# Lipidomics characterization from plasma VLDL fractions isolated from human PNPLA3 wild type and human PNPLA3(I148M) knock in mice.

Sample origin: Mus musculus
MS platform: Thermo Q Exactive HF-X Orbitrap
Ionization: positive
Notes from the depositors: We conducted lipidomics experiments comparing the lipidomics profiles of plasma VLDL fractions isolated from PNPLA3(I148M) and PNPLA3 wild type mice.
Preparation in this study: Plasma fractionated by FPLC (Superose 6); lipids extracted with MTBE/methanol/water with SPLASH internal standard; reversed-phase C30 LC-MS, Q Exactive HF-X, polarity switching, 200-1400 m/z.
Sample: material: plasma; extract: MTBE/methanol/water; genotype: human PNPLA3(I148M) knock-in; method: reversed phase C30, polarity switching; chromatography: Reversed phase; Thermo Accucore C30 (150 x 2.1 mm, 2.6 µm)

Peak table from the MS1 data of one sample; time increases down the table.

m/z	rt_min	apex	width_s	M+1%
266.173	13.55	1.5e5	63	-
307.249	13.55	1.4e5	70	-
432.239	13.55	1.0e5	13	-
372.280	13.55	9.8e4	14	-
249.146	13.56	1.0e5	13	-
344.047	13.58	1.1e5	48	-
242.161	13.58	9.8e4	10	-
225.161	13.58	9.6e4	4	-
781.639	13.59	2.0e5	15	-
393.335	13.59	1.2e5	13	-
366.140	13.61	1.3e5	71	-
645.499	13.61	1.1e5	43	-
605.599	13.61	1.1e5	11	-
240.171	13.61	1.1e5	12	-
546.286	13.61	1.0e5	12	-
294.228	13.66	1.2e5	38	-
306.032	13.66	1.1e5	25	-
335.256	13.66	1.0e5	24	-
277.202	13.67	1.1e5	53	-
218.108	13.68	1.3e5	74	-
704.523	13.68	1.2e5	13	-
229.105	13.68	1.1e5	13	-
313.235	13.68	9.8e4	9	-
772.586	13.70	1.3e5	8	-
302.306	13.70	1.1e5	19	-
266.139	13.70	1.0e5	9	-
542.427	13.71	1.5e5	50	-
267.193	13.71	1.2e5	74	-
275.117	13.73	1.6e5	8	-
330.032	13.73	1.5e5	67	-
243.020	13.73	1.4e5	10	-
329.029	13.73	1.2e5	44	-
629.504	13.73	1.1e5	23	-
328.285	13.73	1.0e5	7	-
512.302	13.74	1.2e5	32	-
801.721	13.79	2.0e5	15	56
335.219	13.79	1.0e5	48	-
353.194	13.79	9.8e4	15	-
730.686	13.80	3.2e5	14	52
578.570	13.82	9.9e4	8	-
235.192	13.83	1.1e5	48	-
595.524	13.85	1.3e5	87	-
738.648	13.85	1.0e5	8	-
693.688	13.86	3.5e5	13	51
251.125	13.86	1.2e5	54	-
321.264	13.86	1.2e5	46	-
240.181	13.88	1.4e5	53	-
321.240	13.88	9.9e4	11	-
378.321	13.89	9.8e4	13	-
716.671	13.90	1.8e5	14	-
227.101	13.92	1.5e5	70	-
476.307	13.93	1.2e5	67	-
230.175	13.93	1.1e5	34	-
340.332	13.93	1.0e5	25	-
270.156	13.93	1.0e5	7	-
673.530	13.96	1.0e5	8	-
287.183	13.98	1.0e5	9	-
201.124	13.98	9.7e4	32	-
601.472	13.99	1.3e5	63	-
235.119	13.99	1.0e5	11	-
405.126	14.01	1.6e5	67	-
546.286	14.01	1.1e5	4	-
243.019	14.01	1.1e5	16	-
734.571	14.02	3.1e5	12	47
513.420	14.02	1.5e5	257	-
518.515	14.02	1.4e5	26	-
249.146	14.02	1.1e5	23	-
229.191	14.02	9.6e4	27	-
393.340	14.04	1.8e5	6	-
245.172	14.04	1.6e5	70	-
280.176	14.04	1.5e5	71	-
374.378	14.04	1.3e5	14	-
258.156	14.04	1.2e5	53	-
707.493	14.04	1.1e5	9	-
691.599	14.04	1.0e5	12	-
585.478	14.05	1.5e5	57	-
372.280	14.05	9.9e4	37	-
604.551	14.07	1.6e5	14	-
241.070	14.07	1.3e5	37	-
295.249	14.07	1.1e5	68	-
356.285	14.08	1.3e5	68	-
629.504	14.08	1.1e5	14	-
266.223	14.08	1.0e5	20	-
208.133	14.08	1.0e5	22	-
256.191	14.10	1.1e5	46	-
270.156	14.10	9.7e4	4	-
392.288	14.11	1.1e5	42	-
605.599	14.11	1.1e5	23	-
245.136	14.11	1.1e5	6	-
591.565	14.13	1.1e5	19	-
271.188	14.13	1.0e5	20	-
353.193	14.13	9.8e4	10	-
477.479	14.14	2.8e5	257	-
576.557	14.14	1.3e5	24	-
337.138	14.14	1.3e5	63	-
432.239	14.14	1.1e5	15	-
302.234	14.16	1.4e5	72	-
305.029	14.16	1.1e5	8	-
487.361	14.16	1.0e5	17	-
337.161	14.16	9.9e4	4	-
295.224	14.17	1.3e5	74	-
748.521	14.18	1.2e5	8	-
222.135	14.18	1.1e5	73	-
204.124	14.20	1.0e5	42	-
344.047	14.21	1.3e5	75	-
233.154	14.21	1.1e5	12	-
264.181	14.21	9.7e4	13	-
311.256	14.23	1.2e5	12	-
266.139	14.23	1.1e5	12	-
321.240	14.23	1.1e5	8	-
665.462	14.23	9.9e4	11	-
329.029	14.23	9.8e4	26	-
634.541	14.26	1.6e5	6	-
229.105	14.26	1.2e5	36	-
787.605	14.26	1.1e5	12	-
219.086	14.27	1.1e5	30	-
257.172	14.29	1.7e5	406	-
419.315	14.29	1.2e5	12	-
327.202	14.29	1.0e5	17	-
537.396	14.30	1.7e5	13	-
266.148	14.30	1.1e5	39	-
421.352	14.32	1.3e5	66	-
258.156	14.32	1.1e5	12	-
532.440	14.33	1.3e5	10	-
546.286	14.33	1.2e5	32	-
238.166	14.33	1.2e5	6	-
248.045	14.33	1.1e5	14	-
629.503	14.33	1.0e5	9	-
551.241	14.33	9.8e4	7	-
321.204	14.35	1.1e5	17	-
272.186	14.35	1.0e5	12	-
353.230	14.35	9.9e4	7	-
559.519	14.36	2.5e5	10	-
240.153	14.36	1.4e5	129	-
220.935	14.36	1.1e5	7	-
335.256	14.36	1.1e5	24	-
221.101	14.36	1.0e5	5	-
537.536	14.39	3.2e5	15	52
378.321	14.39	1.0e5	12	-
252.181	14.41	1.8e5	450	-
665.600	14.41	1.6e5	14	-
201.124	14.41	1.1e5	11	-
478.482	14.41	1.1e5	31	-
339.052	14.41	1.1e5	12	-
1147.329	14.42	1.3e5	4	-
209.165	14.42	1.3e5	134	-
421.352	14.42	1.2e5	4	-
309.167	14.42	1.0e5	41	-
321.240	14.42	9.6e4	13	-
392.288	14.42	9.6e4	10	-
271.177	14.44	1.1e5	53	-
323.146	14.44	1.1e5	47	-
248.124	14.45	1.5e5	74	-
512.302	14.45	1.5e5	20	-
251.459	14.45	1.3e5	6	-
353.193	14.45	1.0e5	26	-
1067.946	14.47	2.6e5	5	-
245.963	14.47	2.5e5	8	38
245.971	14.47	1.6e5	8	-
1098.976	14.47	1.6e5	4	-
496.385	14.47	1.3e5	23	-
430.365	14.47	1.2e5	9	-
243.020	14.47	1.2e5	21	-
1041.930	14.48	3.0e5	9	-
1158.012	14.48	2.4e5	7	77
246.214	14.48	1.7e5	6	-
251.223	14.48	1.4e5	30	-
246.222	14.48	1.3e5	6	-
585.478	14.48	1.3e5	128	-
381.340	14.48	1.1e5	8	-
313.996	14.48	1.0e5	13	-
998.887	14.50	2.6e5	9	72
672.526	14.50	2.2e5	166	-
961.892	14.50	1.9e5	11	-
542.427	14.50	1.6e5	48	-
224.950	14.50	1.5e5	21	-
1008.952	14.50	1.4e5	6	-
1007.944	14.50	1.4e5	5	-
1009.870	14.50	1.3e5	5	-
338.218	14.50	1.3e5	84	-
216.146	14.50	1.3e5	8	-
309.131	14.50	1.3e5	61	-
246.120	14.50	1.3e5	32	-
364.306	14.50	1.2e5	14	-
263.187	14.50	1.2e5	17	-
1113.969	14.50	1.1e5	8	-
292.014	14.50	1.0e5	10	-
1051.973	14.51	2.0e5	7	-
1022.961	14.51	1.4e5	5	78
668.618	14.51	1.3e5	26	-
1048.974	14.51	1.2e5	5	-
293.209	14.51	1.1e5	22	-
227.212	14.51	1.0e5	11	-
432.238	14.54	1.0e5	8	-
330.031	14.56	1.0e5	31	-
679.636	14.57	1.3e5	5	-
520.334	14.57	1.1e5	4	-
413.324	14.57	1.1e5	9	-
248.046	14.59	1.1e5	21	-
211.144	14.59	1.0e5	5	-
